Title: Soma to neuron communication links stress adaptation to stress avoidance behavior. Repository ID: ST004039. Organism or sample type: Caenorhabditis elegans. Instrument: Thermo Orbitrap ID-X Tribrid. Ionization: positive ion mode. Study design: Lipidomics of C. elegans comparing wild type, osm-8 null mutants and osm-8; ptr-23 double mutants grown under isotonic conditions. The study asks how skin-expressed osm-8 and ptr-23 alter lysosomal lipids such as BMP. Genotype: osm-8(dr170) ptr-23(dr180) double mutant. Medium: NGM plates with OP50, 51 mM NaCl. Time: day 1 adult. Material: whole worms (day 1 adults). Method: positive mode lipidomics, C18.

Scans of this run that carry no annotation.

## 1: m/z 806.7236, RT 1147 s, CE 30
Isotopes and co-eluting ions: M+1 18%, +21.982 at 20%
102.1277/227,133.9867/209,184.0732/999,
263.2954/236,272.9063/220,600.0516/261

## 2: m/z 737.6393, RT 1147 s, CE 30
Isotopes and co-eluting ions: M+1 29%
88.1121/999,217.2455/251,331.7670/257,
445.9387/284

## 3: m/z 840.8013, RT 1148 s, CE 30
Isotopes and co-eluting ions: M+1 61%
88.1119/999,184.0744/432,187.9091/249,
305.9486/224,326.3299/217

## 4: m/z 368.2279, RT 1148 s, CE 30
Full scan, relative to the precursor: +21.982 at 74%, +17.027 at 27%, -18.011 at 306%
73.9341/831,88.1119/842,169.0175/999

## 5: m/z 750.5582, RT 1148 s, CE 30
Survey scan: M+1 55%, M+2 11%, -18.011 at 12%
88.1119/999

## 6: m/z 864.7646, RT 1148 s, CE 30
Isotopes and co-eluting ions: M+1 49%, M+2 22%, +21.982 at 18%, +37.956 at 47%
95.0855/417,109.1010/328,166.1287/324,
391.1230/336,549.4896/999,561.4921/972,
587.4998/702,744.7037/296

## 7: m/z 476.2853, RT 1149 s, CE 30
59.0601/503,88.1119/999,92.8787/382,
96.9573/414,112.0222/363

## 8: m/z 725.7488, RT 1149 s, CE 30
88.1119/194,238.2533/267,250.2535/999,
264.2472/164,562.1068/168,662.6449/201

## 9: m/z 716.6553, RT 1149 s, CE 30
89.0599/976,90.0636/368,133.0863/999,
177.1122/552,180.1610/357,184.0734/489,
229.1671/400,389.6865/360,634.5462/446

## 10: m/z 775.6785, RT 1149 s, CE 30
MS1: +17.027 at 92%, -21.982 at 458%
184.0733/370,347.9622/172,487.9183/150,
775.6783/999

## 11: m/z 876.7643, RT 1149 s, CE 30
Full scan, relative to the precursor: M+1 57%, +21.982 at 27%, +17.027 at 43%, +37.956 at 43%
95.0857/911,99.9560/664,105.9271/727,
119.0858/768,184.0724/999,377.7164/573,
563.2033/637,691.7481/637

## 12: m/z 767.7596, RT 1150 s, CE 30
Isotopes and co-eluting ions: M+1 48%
88.1119/999,167.9243/77,179.8448/80,
633.8520/106

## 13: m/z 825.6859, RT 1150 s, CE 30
162.5338/528,184.0728/999

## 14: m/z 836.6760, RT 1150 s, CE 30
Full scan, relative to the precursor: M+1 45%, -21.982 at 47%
95.0856/578,108.0879/453,163.9509/480,
184.0729/999,277.7035/485,300.9761/475

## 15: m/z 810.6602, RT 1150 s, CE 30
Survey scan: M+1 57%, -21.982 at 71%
91.0543/362,93.0695/379,95.0855/461,
105.0698/418,121.1011/623,184.0730/676,
201.1636/705,297.2426/999,325.2736/408,
581.4578/766

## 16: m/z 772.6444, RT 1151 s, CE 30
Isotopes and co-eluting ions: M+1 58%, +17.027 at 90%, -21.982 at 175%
184.0735/999,312.7220/255,320.7290/282,
505.4285/397

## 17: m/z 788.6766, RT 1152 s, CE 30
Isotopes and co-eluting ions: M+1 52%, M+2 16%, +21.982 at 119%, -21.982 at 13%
102.9527/289,110.9661/325,184.0740/999,
217.8337/338,286.3176/312

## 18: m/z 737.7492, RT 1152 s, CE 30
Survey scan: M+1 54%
88.1120/999,89.8607/104,182.6657/117,
490.1507/104

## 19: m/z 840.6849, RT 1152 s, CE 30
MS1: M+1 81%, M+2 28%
88.1125/498,127.2376/519,184.0734/999,
455.8841/442

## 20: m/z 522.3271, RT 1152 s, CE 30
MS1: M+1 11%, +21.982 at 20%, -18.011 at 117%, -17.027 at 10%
59.0603/414,88.1122/999,102.1275/769,
167.8483/349,220.2228/361,461.0366/391

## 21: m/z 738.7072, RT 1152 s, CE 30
88.1120/999,91.2772/250,97.0649/244,
108.4301/249,184.0731/284,194.3216/253,
343.5537/281

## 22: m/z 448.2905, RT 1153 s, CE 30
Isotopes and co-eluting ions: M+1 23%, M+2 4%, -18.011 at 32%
59.0603/154,88.1120/999,90.9559/97,
317.6868/113

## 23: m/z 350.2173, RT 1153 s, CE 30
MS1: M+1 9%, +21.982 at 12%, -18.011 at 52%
76.9536/999,87.9998/879,108.0370/982,
242.1391/852

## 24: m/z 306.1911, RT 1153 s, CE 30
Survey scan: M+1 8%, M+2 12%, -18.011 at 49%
54.7405/999,70.1893/830,238.4275/923

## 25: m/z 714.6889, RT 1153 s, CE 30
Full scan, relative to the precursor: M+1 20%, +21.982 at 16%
278.2840/209,296.2952/654,297.2971/478,
358.8799/192,418.9902/172,678.6724/305,
695.6776/211,696.6754/999

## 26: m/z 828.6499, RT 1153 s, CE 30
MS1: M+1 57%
180.0134/809,344.8269/999,554.5906/874,
819.7814/973

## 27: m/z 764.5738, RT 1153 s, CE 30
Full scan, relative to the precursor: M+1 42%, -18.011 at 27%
102.1275/999,184.0747/59

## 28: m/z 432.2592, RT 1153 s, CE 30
88.1119/999,96.0375/114,159.0652/246,
190.2368/129

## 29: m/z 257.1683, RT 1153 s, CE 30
175.0894/101,209.0122/114,257.1671/999

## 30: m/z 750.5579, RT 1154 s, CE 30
88.1119/999,506.4285/48
